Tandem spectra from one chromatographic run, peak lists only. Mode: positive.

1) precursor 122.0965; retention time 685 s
m/z, intensidad
122.0966, 100

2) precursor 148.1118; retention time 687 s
m/z, intensidad
64.9281, 21
105.9554, 6
121.9678, 3
123.9646, 100
124.9691, 3
148.1121, 26

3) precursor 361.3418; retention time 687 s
m/z, intensidad
73.0504, 3
83.0868, 4
90.9772, 100
92.1159, 7
97.1023, 5
158.9642, 30
176.2073, 4
226.9517, 31
280.2678, 5
298.2789, 15
299.2594, 7
316.2909, 5

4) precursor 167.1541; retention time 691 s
m/z, intensidad
89.0612, 12
92.1152, 3
109.0660, 4
124.0885, 15
151.0982, 4
167.1542, 100

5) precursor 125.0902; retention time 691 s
m/z, intensidad
83.0611, 23
123.0829, 14
123.0931, 100
123.1013, 64
125.0905, 49

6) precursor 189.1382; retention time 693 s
m/z, intensidad
88.0229, 5
123.9659, 16
147.0937, 4
149.0240, 32
154.1362, 4
189.1388, 100

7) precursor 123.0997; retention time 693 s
m/z, intensidad
79.0557, 5
83.0611, 21
123.1013, 100

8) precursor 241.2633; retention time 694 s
m/z, intensidad
90.9775, 3
121.1023, 3
241.2637, 100

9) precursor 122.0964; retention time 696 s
m/z, intensidad
122.0966, 100

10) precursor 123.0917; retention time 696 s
m/z, intensidad
83.0618, 10
123.0930, 100

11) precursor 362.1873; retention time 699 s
m/z, intensidad
89.0603, 18
90.9772, 100
91.9544, 2
92.1190, 2
119.0869, 3
147.0806, 67
148.0851, 7
151.0965, 15
158.9644, 35
197.1919, 3
226.9518, 27
254.1843, 2

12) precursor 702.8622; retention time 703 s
m/z, intensidad
56.0203, 3
89.0609, 5
89.0868, 4
90.9772, 100
158.9642, 54
226.9517, 80
294.9416, 8
362.9261, 27
430.9210, 15
445.6815, 4
532.0933, 4

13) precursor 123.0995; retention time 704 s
m/z, intensidad
83.0611, 46
123.1011, 100

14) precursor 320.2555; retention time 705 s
m/z, intensidad
88.0565, 5
92.1157, 6
107.0716, 5
163.1734, 5
183.8723, 5
184.8891, 35
220.1832, 7
252.8801, 8
273.2853, 5
318.2444, 11
320.2583, 100

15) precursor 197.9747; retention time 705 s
m/z, intensidad
62.9825, 11
74.0971, 34
90.9771, 100
100.0761, 10
129.9893, 7
158.1558, 2

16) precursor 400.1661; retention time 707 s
m/z, intensidad
57.0710, 3
62.9801, 2
62.9831, 9
74.0979, 32
90.9772, 19
95.0871, 2
129.9877, 51
158.9657, 2
197.9767, 3
226.9551, 2
265.9623, 11
283.2344, 5
283.2632, 100
357.1515, 3
398.3337, 6

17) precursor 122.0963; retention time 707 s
m/z, intensidad
83.0615, 1
122.0966, 100

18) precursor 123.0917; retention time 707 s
m/z, intensidad
83.0619, 18
123.0932, 100

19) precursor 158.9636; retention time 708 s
m/z, intensidad
72.0816, 19
90.9772, 100
114.0923, 3

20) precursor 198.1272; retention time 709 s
m/z, intensidad
62.9826, 6
74.0972, 18
90.9772, 100
100.0761, 6
129.9881, 5
198.1277, 57

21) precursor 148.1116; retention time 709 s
m/z, intensidad
64.9280, 20
105.9555, 7
123.9645, 100
124.9692, 3
135.1059, 4
148.1120, 45

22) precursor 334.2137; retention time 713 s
m/z, intensidad
62.9831, 15
89.0608, 4
90.9771, 100
92.1164, 4
93.9313, 2
129.9875, 47
158.9640, 42
161.0202, 3
197.9775, 4
226.9510, 49
265.9655, 6

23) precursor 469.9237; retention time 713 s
m/z, intensidad
89.0603, 43
90.9772, 63
129.9876, 100
133.0872, 27
134.0928, 4
139.8805, 4
154.8097, 4
158.9658, 10
197.9770, 20
198.9595, 5
226.9537, 18
239.1518, 9
265.9622, 38
283.1789, 9
460.1053, 6

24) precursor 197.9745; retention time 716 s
m/z, intensidad
62.9830, 6
74.0972, 22
90.9772, 100
100.0763, 7
129.9893, 5

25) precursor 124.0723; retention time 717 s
m/z, intensidad
83.0619, 9
122.0966, 100

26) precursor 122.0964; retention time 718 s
m/z, intensidad
83.0617, 1
122.0967, 100

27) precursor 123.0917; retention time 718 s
m/z, intensidad
83.0610, 18
123.0931, 100

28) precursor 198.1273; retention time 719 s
m/z, intensidad
62.9831, 6
74.0972, 17
90.9772, 100
100.0761, 6
129.9894, 5
198.1277, 65

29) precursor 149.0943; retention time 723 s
m/z, intensidad
66.0346, 2
67.0298, 100
68.0332, 4
68.0503, 3
107.0607, 7
108.0685, 24
109.0775, 3
149.0945, 5

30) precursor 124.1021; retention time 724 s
m/z, intensidad
81.0457, 2
82.0531, 100
83.0568, 8
83.0609, 39

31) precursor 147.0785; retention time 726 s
m/z, intensidad
66.0346, 3
67.0299, 100
68.0502, 2
105.0451, 5
107.0608, 7
108.0686, 29
147.0789, 10

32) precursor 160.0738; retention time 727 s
m/z, intensidad
66.0345, 4
68.0502, 31
79.0297, 53
93.0452, 29
96.0448, 2
118.0400, 2
119.0604, 2
120.0558, 100
121.0647, 9
133.0634, 3
134.0713, 3
138.0661, 7
160.0745, 2

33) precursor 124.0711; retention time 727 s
m/z, intensidad
82.0532, 100
83.0565, 5
83.0610, 18
84.0562, 5

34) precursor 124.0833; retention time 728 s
m/z, intensidad
82.0532, 100
83.0565, 5
83.0611, 14
84.0563, 6
124.0871, 97

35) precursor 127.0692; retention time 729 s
m/z, intensidad
83.0610, 38
84.0563, 100
85.0604, 3
125.0730, 3
125.0836, 3
125.0920, 15

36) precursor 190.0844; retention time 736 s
m/z, intensidad
67.0299, 23
80.0382, 2
81.0460, 4
96.0695, 2
107.0620, 8
108.0573, 5
120.0574, 5
121.0637, 28
123.0569, 7
132.0576, 6
141.0659, 8
147.0681, 6
148.0761, 9
148.0888, 13
149.0598, 6
149.0823, 100
150.0876, 5
173.0844, 5
175.1006, 3

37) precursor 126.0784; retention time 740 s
m/z, intensidad
82.0531, 6
83.0565, 11
83.0611, 28
84.0563, 100
85.0596, 4
124.0872, 44

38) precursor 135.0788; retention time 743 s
m/z, intensidad
54.0351, 3
67.0301, 2
68.0382, 3
68.0508, 4
82.0538, 3
83.0254, 4
84.0333, 11
93.0452, 100
94.0531, 93
95.0565, 2
95.0611, 18
96.0571, 3
108.0697, 3
135.0793, 75

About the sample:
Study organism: Law enforcement seizures, Powder
Extract: methanol
Material: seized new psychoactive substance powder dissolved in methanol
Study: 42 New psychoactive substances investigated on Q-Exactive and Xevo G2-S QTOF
